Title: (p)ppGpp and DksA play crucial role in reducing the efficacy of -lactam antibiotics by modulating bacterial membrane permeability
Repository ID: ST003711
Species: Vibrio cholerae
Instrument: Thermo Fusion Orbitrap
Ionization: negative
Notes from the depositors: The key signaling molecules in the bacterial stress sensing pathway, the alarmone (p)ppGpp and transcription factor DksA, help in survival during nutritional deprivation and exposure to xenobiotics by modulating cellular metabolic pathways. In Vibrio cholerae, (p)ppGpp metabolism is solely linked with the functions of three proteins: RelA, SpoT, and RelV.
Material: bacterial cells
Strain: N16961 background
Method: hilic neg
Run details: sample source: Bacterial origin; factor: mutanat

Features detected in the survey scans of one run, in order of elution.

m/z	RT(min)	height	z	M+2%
647.4408	22.40	5.0e3	-	-
169.8764	22.46	6.7e3	-	-
267.2331	22.46	5.4e3	-	-
108.0214	22.49	8.4e3	-	-
243.0063	22.49	5.4e3	-	-
155.8655	22.49	5.0e3	-	-
534.5316	22.49	4.8e3	-	-
158.1266	22.61	6.7e3	-	-
320.8044	22.61	4.7e3	-	-
332.7914	22.61	4.4e3	-	-
391.0212	22.67	3.8e4	-	-
682.4253	22.67	5.6e3	-	-
609.4760	22.67	5.0e3	-	-
117.9546	22.67	4.9e3	-	-
132.9541	22.70	4.9e3	-	-
428.7528	22.70	4.7e3	-	-
622.4693	22.76	7.0e3	-	-
504.6829	22.88	5.0e3	-	-
